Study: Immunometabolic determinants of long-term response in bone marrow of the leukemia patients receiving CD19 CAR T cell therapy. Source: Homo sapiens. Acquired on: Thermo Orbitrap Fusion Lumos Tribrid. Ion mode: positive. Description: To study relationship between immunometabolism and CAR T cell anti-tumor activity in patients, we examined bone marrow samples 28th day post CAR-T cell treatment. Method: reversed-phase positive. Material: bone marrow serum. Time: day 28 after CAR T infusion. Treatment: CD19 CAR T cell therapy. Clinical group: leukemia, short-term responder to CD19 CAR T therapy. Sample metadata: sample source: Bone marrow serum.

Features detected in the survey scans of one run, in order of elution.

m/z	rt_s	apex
344.207	401	5.8e5
474.158	401	1.1e6
690.799	401	8.0e5
921.644	401	5.6e5
597.768	402	2.0e6
1194.525	402	8.4e5
123.117	402	7.5e5
992.003	402	5.3e6
992.254	402	5.3e6
1050.473	402	3.6e6
245.136	402	2.7e6
520.333	402	2.5e6
991.752	402	2.3e6
223.154	402	1.6e6
268.212	402	1.0e6
1107.494	402	8.5e5
525.741	402	7.3e5
591.830	403	1.4e6
580.261	403	1.3e6
283.008	403	7.2e5
285.006	403	6.8e5
1129.442	404	4.6e6
944.363	404	1.3e6
126.136	404	9.5e5
822.828	404	6.2e5
352.166	405	1.9e6
467.131	405	7.3e5
276.126	405	5.8e5
822.970	405	5.7e5
1309.552	405	2.5e6
864.409	405	2.0e6
666.271	405	1.5e6
674.254	405	8.6e5
681.736	405	7.1e5
449.839	405	7.1e5
251.103	405	5.7e5
162.998	406	3.7e6
260.186	406	2.6e6
839.341	406	1.4e6
375.262	406	1.1e6
245.150	406	5.6e5
249.196	406	1.2e6
128.951	407	1.2e6
162.998	407	3.7e6
564.359	407	2.0e6
430.244	407	1.2e6
372.259	407	6.7e5
971.373	409	4.4e6
486.191	409	3.2e6
304.212	409	2.6e6
1015.400	409	1.4e6
508.204	409	6.1e5
517.155	409	5.8e5
742.304	410	2.7e6
615.252	410	8.2e5
167.013	410	7.3e5
520.164	410	1.9e6
126.136	410	9.6e5
125.986	411	1.3e6
162.998	412	3.6e6
608.385	412	1.5e6
284.207	412	2.0e6
358.165	412	2.0e6
696.195	412	1.2e6
154.990	412	8.1e5
628.261	412	7.4e5
140.982	412	5.6e5
416.286	413	6.8e5
761.382	413	2.8e6
512.159	413	1.5e6
381.195	413	7.2e5
857.331	414	2.9e6
429.169	414	1.4e6
453.344	414	1.0e6
396.112	416	7.2e5
652.412	416	6.3e5
126.136	416	9.4e5
172.133	416	6.4e5
257.150	417	1.9e6
130.008	417	1.0e6
281.175	417	1.0e6
342.249	417	5.6e5
484.116	417	3.5e6
490.153	418	1.7e6
237.148	418	1.3e6
139.075	418	1.2e6
540.153	419	1.8e6
128.951	419	1.3e6
125.986	420	1.4e6
217.105	420	9.4e5
111.080	420	7.6e5
153.091	420	6.3e5
957.503	421	7.6e5
626.208	421	7.4e5
479.256	421	7.3e5
424.088	421	7.2e5
301.119	421	7.2e5
319.129	421	6.8e5
130.008	422	9.5e5
1325.526	422	4.2e6
